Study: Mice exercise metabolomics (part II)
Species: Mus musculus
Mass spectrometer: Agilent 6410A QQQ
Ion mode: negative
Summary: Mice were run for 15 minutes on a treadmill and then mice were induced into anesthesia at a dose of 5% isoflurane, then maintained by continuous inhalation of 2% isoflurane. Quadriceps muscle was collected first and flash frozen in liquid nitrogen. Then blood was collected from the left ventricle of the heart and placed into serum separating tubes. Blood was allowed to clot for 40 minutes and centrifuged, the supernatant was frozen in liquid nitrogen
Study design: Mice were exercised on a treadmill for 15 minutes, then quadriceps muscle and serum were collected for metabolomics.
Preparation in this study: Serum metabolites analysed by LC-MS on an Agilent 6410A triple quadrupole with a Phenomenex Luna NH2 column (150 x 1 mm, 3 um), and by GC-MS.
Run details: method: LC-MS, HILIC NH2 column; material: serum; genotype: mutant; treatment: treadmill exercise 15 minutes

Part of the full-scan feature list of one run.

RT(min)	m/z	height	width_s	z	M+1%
9.57	235.039	1.3e3	25	-	-
9.57	276.050	1.1e3	24	-	-
9.58	146.062	1.4e3	13	-	-
9.58	329.094	1.3e3	29	-	-
9.60	285.101	2.5e3	65	-	-
9.60	160.843	1.4e3	32	-	-
9.60	423.092	8.7e2	18	-	-
9.62	701.191	3.4e3	42	1	29
9.62	592.363	2.5e3	9	2	50
9.62	1185.736	2.2e3	9	1	71
9.62	958.973	1.6e3	152	-	-
9.62	334.149	1.5e3	23	-	-
9.62	347.090	1.4e3	6	-	-
9.62	217.120	1.2e3	21	-	-
9.62	417.073	1.0e3	42	-	-
9.62	277.055	9.6e2	15	-	-
9.63	593.368	2.1e3	9	2	76
9.63	210.933	1.7e3	25	-	-
9.63	316.064	1.4e3	27	-	-
9.63	232.925	1.2e3	13	-	-
9.63	330.918	1.2e3	12	-	-
9.63	544.272	9.7e2	12	-	-
9.63	182.012	9.6e2	10	-	-
9.63	341.037	8.8e2	33	-	-
9.63	230.989	8.7e2	7	-	-
9.63	194.907	8.3e2	29	-	-
9.65	274.052	2.9e3	24	-	-
9.65	345.091	2.5e3	27	-	-
9.65	331.106	1.6e3	9	-	-
9.65	522.283	1.5e3	12	1	36
9.65	330.080	1.5e3	29	-	-
9.65	312.908	1.5e3	10	-	-
9.65	160.841	1.3e3	7	-	-
9.65	137.036	1.0e3	11	-	-
9.65	317.098	8.0e2	10	-	-
9.67	262.060	1.2e3	29	-	-
9.67	332.916	1.0e3	11	-	-
9.67	130.062	9.4e2	17	-	-
9.67	278.114	9.4e2	7	-	-
9.67	88.041	9.0e2	16	-	-
9.68	258.921	2.3e3	15	-	-
9.68	172.958	1.8e3	29	-	-
9.68	173.089	1.3e3	19	-	-
9.68	154.948	1.1e3	26	-	-
9.68	213.052	1.1e3	13	-	-
9.68	198.954	8.4e2	12	-	-
9.68	594.375	7.9e2	11	-	-
9.70	113.037	3.5e3	16	-	-
9.70	300.041	2.0e3	12	-	-
9.70	201.058	2.0e3	5	-	-
9.70	703.188	1.7e3	35	1	28
9.70	689.440	9.3e2	22	-	-
9.70	323.100	9.0e2	9	-	-
9.70	392.963	8.6e2	5	-	-
9.72	308.084	1.5e3	9	-	-
9.72	216.071	1.0e3	9	-	-
9.72	310.084	8.8e2	7	-	-
9.72	174.085	8.8e2	12	-	-
9.72	297.030	7.9e2	7	-	-
9.73	300.036	1.8e3	6	-	-
9.73	205.018	1.8e3	14	-	-
9.73	275.113	9.2e2	11	-	-
9.75	269.980	1.8e3	17	-	-
9.77	405.070	3.1e3	10	1	25
9.77	419.086	3.0e3	9	-	-
9.77	212.022	2.1e3	25	-	-
9.77	192.999	2.0e3	14	-	-
9.78	280.981	9.9e2	25	-	-
9.78	404.074	9.8e2	8	-	-
9.80	194.991	8.6e2	18	-	-
9.82	171.029	1.7e3	8	-	-
9.82	287.990	1.6e3	10	-	-
9.83	189.004	1.3e3	14	-	-
9.85	287.987	9.7e2	7	-	-
9.88	223.014	2.7e3	19	-	-
9.88	92.929	1.1e3	19	-	-
9.88	271.995	1.0e3	4	-	-
9.95	294.035	3.6e3	9	-	-
9.95	171.026	2.7e3	11	-	-
9.95	315.108	9.1e2	15	-	-
9.97	271.999	8.8e2	5	-	-
9.98	301.096	1.6e3	17	-	-
10.00	315.046	2.0e3	24	-	-
10.00	1012.031	1.1e3	19	-	-
10.02	202.045	1.6e3	15	-	-
10.02	217.013	1.5e3	16	-	-
10.02	476.153	1.1e3	9	-	-
10.02	387.116	8.3e2	15	-	-
10.03	295.035	1.8e3	12	-	-
10.03	433.122	1.4e3	14	-	-
10.07	169.081	2.1e3	20	-	-
10.07	373.000	8.4e2	7	-	-
10.07	562.180	8.2e2	8	-	-
10.08	648.215	1.6e3	16	1	37
10.08	367.106	9.2e2	10	-	-
10.10	386.112	3.9e3	23	-	-
10.10	1041.401	1.5e3	13	-	-
10.10	910.321	8.1e2	15	1	48
10.12	575.151	2.4e3	20	-	-
10.12	837.257	1.3e3	17	-	-
10.12	577.150	9.8e2	20	-	-
10.12	839.251	8.3e2	14	-	-
10.13	181.049	3.1e3	5	-	-
10.13	364.129	1.7e3	16	-	-
10.13	217.054	1.1e3	7	-	-
10.13	387.111	9.7e2	12	-	-
10.13	373.110	8.3e2	26	-	-
10.15	277.090	9.8e2	14	-	-
10.17	905.337	2.7e3	17	1	40
10.17	178.099	2.1e3	18	-	-
10.17	1084.387	1.0e3	13	1	102
10.18	232.071	3.7e3	20	-	-
10.18	323.098	2.6e3	16	-	-
10.18	151.051	1.8e3	19	-	-
10.18	373.003	8.5e2	31	-	-
10.20	275.094	2.4e3	21	-	-
10.20	137.035	8.9e2	11	-	-
10.20	241.217	8.2e2	52	-	-
10.20	705.995	8.1e2	13	-	-
10.22	201.047	2.1e3	5	-	-
10.22	160.061	2.1e3	9	-	-
10.22	371.007	1.2e3	35	-	-
10.23	879.241	1.5e3	15	1	32
10.23	1083.386	1.4e3	16	-	-
10.23	258.079	1.2e3	7	-	-
10.25	309.082	1.3e3	9	-	-
10.25	301.090	1.2e3	12	-	-
10.25	665.216	1.1e3	19	1	47
10.25	633.110	9.0e2	24	-	-
10.25	635.108	8.5e2	21	-	-
10.27	617.136	3.7e3	16	1	29
10.28	201.051	1.8e3	8	-	-
10.28	675.094	1.3e3	16	1	43
10.28	130.990	1.0e3	40	-	-
10.28	277.084	8.6e2	4	-	-
10.30	256.237	1.3e3	90	-	-
10.32	319.056	2.3e3	31	-	-
10.32	129.020	1.4e3	12	-	-
10.33	134.897	2.7e3	55	-	-
10.35	379.013	9.8e2	31	-	-
10.35	316.122	9.2e2	14	-	-
10.35	474.945	8.3e2	19	-	-
10.37	146.083	3.5e3	12	1	10
10.37	256.079	2.5e3	10	-	-
10.37	480.235	2.4e3	6	-	-
10.37	268.087	1.5e3	20	-	-
10.37	88.041	1.4e3	8	-	-
10.37	359.033	1.3e3	22	-	-
10.37	437.212	1.0e3	9	-	-
10.37	332.104	8.3e2	18	-	-
10.38	458.225	2.7e3	12	1	34
10.38	322.078	2.2e3	8	-	-
10.38	430.968	8.3e2	19	-	-
10.40	412.991	3.2e3	25	-	-
10.40	298.991	1.3e3	21	-	-
10.40	416.990	1.2e3	27	-	-
10.40	154.944	9.1e2	7	-	-
10.40	436.970	8.1e2	28	-	-
10.42	438.164	1.3e3	13	-	-
10.42	230.988	9.1e2	28	-	-
10.43	472.947	1.6e3	27	-	-
10.43	145.060	1.3e3	6	-	-
10.43	377.014	1.0e3	38	-	-
10.45	414.988	2.7e3	29	-	-
10.45	205.019	1.6e3	33	-	-
10.45	288.986	1.3e3	25	-	-
10.47	470.950	1.2e3	20	-	-
10.47	419.087	1.0e3	12	-	-
10.47	227.203	9.2e2	64	-	-
10.48	288.988	1.5e3	12	-	-
10.48	323.098	1.4e3	17	-	-
10.50	270.976	2.5e3	21	-	-
10.50	185.995	1.1e3	9	-	-
10.50	413.075	9.1e2	17	-	-
10.52	129.035	1.3e3	11	-	-
10.52	193.004	8.9e2	22	-	-
10.52	405.076	8.3e2	11	-	-
10.53	309.110	2.5e3	10	-	-
10.53	383.115	2.5e3	16	1	26
10.53	217.089	1.1e3	8	-	-
10.53	230.986	1.0e3	72	-	-
10.55	115.077	1.2e3	72	-	-
10.55	248.045	1.1e3	37	-	-
10.55	152.993	8.8e2	7	-	-
10.57	274.055	1.7e3	32	-	-
10.57	160.842	1.4e3	41	-	-
10.58	280.980	9.0e2	9	-	-
10.60	199.171	9.3e2	29	-	-
10.62	173.026	1.2e3	8	-	-
10.62	233.005	9.6e2	17	-	-
10.62	470.946	8.1e2	5	-	-
10.63	208.073	1.0e3	70	-	-
10.63	388.133	8.4e2	16	-	-
10.65	181.020	2.4e3	19	-	-
10.65	188.938	9.3e2	14	-	-
10.67	181.024	1.9e3	23	-	-
10.67	345.088	1.1e3	61	-	-
10.68	119.035	3.3e3	21	-	-
10.68	268.801	1.3e3	32	-	-
10.68	252.066	7.8e2	22	-	-
10.70	142.024	1.0e3	10	-	-
10.72	180.927	9.6e2	9	-	-
10.72	325.017	7.9e2	12	-	-
10.73	256.852	1.5e3	33	-	-
10.73	238.886	9.2e2	34	-	-
10.73	223.019	8.1e2	16	-	-
10.73	288.988	7.8e2	8	-	-
10.75	185.023	2.6e3	9	-	-
10.75	152.939	1.8e3	70	-	-
10.75	176.047	1.5e3	77	-	-
10.75	149.045	1.4e3	13	-	-
10.77	130.993	9.5e2	45	-	-
10.77	266.804	8.4e2	23	-	-
10.78	198.894	1.8e3	36	-	-
10.78	198.968	1.0e3	5	-	-
10.78	205.018	8.3e2	9	-	-
10.82	200.890	1.2e3	33	-	-
10.82	180.930	1.1e3	20	-	-
10.82	246.899	1.1e3	26	-	-
10.82	270.797	9.7e2	29	-	-
10.83	208.936	2.4e3	31	-	-
10.83	152.885	2.0e3	37	-	-
10.83	232.926	1.6e3	29	-	-
10.85	176.984	2.9e3	90	-	-
10.85	162.839	1.4e3	118	-	-
10.85	210.932	1.1e3	25	-	-
10.85	266.807	8.2e2	9	-	-
10.87	116.971	2.7e3	33	-	-
10.87	160.843	1.4e3	20	-	-
10.87	188.940	1.2e3	24	-	-
10.87	316.807	8.1e2	15	-	-
10.88	92.929	3.6e3	40	-	-
10.88	94.926	2.3e3	41	-	-
10.88	258.849	1.5e3	29	-	-
10.88	154.881	1.0e3	16	-	-
10.88	198.963	8.9e2	7	-	-
10.88	129.094	8.6e2	27	-	-
10.90	217.084	1.4e3	13	-	-
10.90	142.021	1.3e3	61	-	-
10.90	286.911	1.3e3	26	-	-
10.90	250.834	1.1e3	28	-	-
10.90	240.883	7.9e2	19	-	-
10.92	154.946	1.9e3	43	-	-
10.92	122.969	1.3e3	33	-	-
10.93	255.110	2.3e3	15	-	-
10.93	469.101	1.8e3	19	1	21
10.93	223.023	7.9e2	26	-	-
10.95	150.888	1.6e3	40	-	-
10.97	417.073	8.3e2	11	-	-
10.98	240.116	1.7e3	10	-	-
11.00	329.091	1.1e3	7	-	-
11.00	335.083	8.6e2	20	-	-
11.02	456.933	1.4e3	22	-	-
11.02	145.063	8.2e2	12	-	-
11.05	362.998	2.4e3	21	-	-
11.07	116.970	2.1e3	51	-	-
11.07	308.107	1.4e3	15	-	-
11.07	897.148	1.1e3	10	-	-
11.07	384.981	1.0e3	17	-	-
11.07	306.048	8.0e2	18	-	-
11.08	307.038	2.2e3	18	-	-
11.08	329.085	1.8e3	16	-	-
11.08	460.927	1.1e3	20	-	-
11.08	263.055	1.1e3	27	-	-
11.08	422.955	1.0e3	22	-	-
11.08	164.084	9.5e2	17	-	-
11.08	895.153	9.1e2	9	-	-
11.08	709.010	8.2e2	8	-	-
11.10	283.265	3.0e3	154	-	-
11.10	647.064	2.1e3	14	1	32
11.10	489.162	1.7e3	10	-	-
11.10	487.203	1.7e3	11	1	27
11.10	327.023	1.7e3	17	-	-
11.10	364.997	1.7e3	19	-	-
11.10	707.019	1.4e3	15	-	-
11.10	495.170	1.3e3	11	-	-
11.10	420.957	1.1e3	20	-	-
11.10	240.037	9.8e2	12	-	-
11.12	779.236	3.6e3	10	1	35
11.12	591.102	3.5e3	12	1	26
11.12	269.064	2.4e3	14	-	-
11.12	837.192	1.8e3	11	1	49
11.12	487.210	1.5e3	11	1	30
11.12	547.123	1.3e3	9	-	-
11.12	226.238	1.0e3	13	-	-
11.12	127.052	1.0e3	14	-	-
11.12	137.036	9.5e2	14	-	-
11.12	955.107	8.1e2	13	-	-
11.13	400.973	3.9e3	21	-	-
11.13	649.061	2.4e3	15	1	27
11.13	458.930	1.8e3	21	1	15
11.13	342.020	1.5e3	20	-	-
11.13	299.037	1.4e3	8	-	-
11.13	402.972	1.2e3	23	-	-
11.13	1040.039	1.0e3	71	-	-
11.13	705.023	9.9e2	15	-	-
11.13	174.065	8.5e2	15	-	-
11.15	398.976	3.4e3	22	-	-
11.15	534.147	1.2e3	12	-	-
11.15	553.129	1.0e3	12	1	34
11.15	182.113	1.0e3	20	-	-
11.15	163.100	1.0e3	11	-	-
11.17	451.091	2.5e3	40	-	-
11.17	402.967	1.2e3	9	-	-
11.17	155.066	1.2e3	18	-	-
11.17	590.108	1.1e3	14	-	-
11.20	131.084	1.3e3	36	-	-
11.23	297.077	1.1e3	14	-	-
11.30	127.003	8.9e2	47	-	-
11.30	256.856	8.1e2	9	-	-
11.32	248.042	1.0e3	10	-	-
11.33	132.921	9.3e2	22	-	-
11.35	181.003	1.0e3	8	-	-
11.35	284.269	8.6e2	19	-	-
11.37	450.099	8.4e2	27	-	-
11.38	157.122	1.9e3	19	-	-
11.38	198.893	9.8e2	30	-	-
11.38	258.847	9.1e2	15	-	-
11.40	469.102	2.5e3	30	-	-
11.43	305.043	1.3e3	4	-	-
11.43	468.105	8.4e2	23	-	-
11.47	193.054	1.1e3	26	-	-
11.47	131.082	9.5e2	8	-	-
11.48	129.091	9.2e2	32	-	-
11.48	268.800	8.6e2	21	-	-
11.50	210.932	1.7e3	17	-	-
11.50	339.037	8.3e2	12	-	-
11.52	181.003	1.3e3	11	-	-
11.52	258.846	8.4e2	7	-	-
11.57	199.805	1.7e3	32	-	-
11.57	208.071	1.1e3	37	-	-
11.58	256.241	9.9e2	5	-	-
11.63	157.124	2.0e3	50	-	-
11.67	1025.293	1.1e3	11	-	-
11.68	982.999	1.2e3	97	-	-
11.70	285.099	1.5e3	22	-	-
11.72	747.494	8.1e2	14	1	53
11.73	143.108	1.3e3	44	-	-
11.73	136.895	9.7e2	15	-	-
11.75	165.041	1.4e3	11	-	-
11.77	154.062	1.3e3	16	-	-
11.77	330.081	7.9e2	21	-	-
11.83	417.073	8.3e2	30	-	-
11.85	723.495	2.2e3	13	1	40
11.85	193.055	1.2e3	63	-	-
11.85	331.102	8.2e2	19	-	-
11.87	149.046	3.0e3	9	-	-
11.87	487.286	8.3e2	26	-	-
11.88	719.465	3.9e3	12	1	48
11.88	283.059	1.8e3	14	-	-
11.88	290.085	7.9e2	18	-	-
11.90	179.057	3.9e3	14	1	11
11.90	176.045	1.3e3	20	-	-
11.90	263.055	1.1e3	28	-	-
11.90	209.935	8.6e2	23	-	-
11.90	341.025	8.4e2	9	-	-
11.92	195.051	2.7e3	14	-	-
11.92	697.486	2.0e3	16	1	42
11.93	285.095	1.3e3	8	-	-
11.93	398.131	1.1e3	13	-	-
11.95	168.838	9.3e2	18	-	-
11.95	288.065	9.2e2	30	-	-
11.97	233.922	9.0e2	23	-	-
11.98	173.960	8.3e2	11	-	-
12.02	170.833	1.1e3	25	-	-
12.02	701.510	1.0e3	13	-	-
12.02	344.019	9.8e2	13	-	-
12.03	166.019	1.2e3	14	-	-
12.05	699.495	1.4e3	18	1	59
12.05	285.094	1.2e3	7	-	-
12.05	683.480	8.7e2	14	1	60
12.07	234.927	1.0e3	7	-	-
12.10	136.891	1.1e3	16	-	-
12.10	203.106	8.3e2	7	-	-
12.12	194.911	1.1e3	9	-	-
12.12	695.468	1.1e3	19	1	47
12.18	164.835	9.8e2	25	-	-
12.18	307.069	9.1e2	15	-	-
12.22	672.470	9.8e2	13	-	-
12.22	326.026	8.0e2	9	-	-
12.27	308.099	2.6e3	13	1	16
12.27	671.466	2.5e3	14	-	-
12.27	250.982	1.2e3	30	-	-
12.27	170.834	1.1e3	17	-	-
12.27	176.047	9.2e2	19	-	-
12.28	194.906	1.2e3	10	-	-
12.28	330.083	9.9e2	33	-	-
12.28	136.936	7.9e2	33	-	-
12.30	285.098	1.6e3	14	-	-
12.30	179.059	8.5e2	10	-	-
12.33	235.181	8.9e2	62	-	-
12.35	276.054	9.8e2	10	-	-
12.35	135.035	8.1e2	5	-	-
12.37	647.465	3.5e3	17	-	-
12.38	655.445	1.4e3	11	1	44
12.38	256.239	9.1e2	9	-	-
12.40	645.451	1.1e3	15	1	47
12.40	176.986	9.5e2	41	-	-
12.40	288.069	9.0e2	30	-	-
12.42	326.064	2.5e3	8	-	-
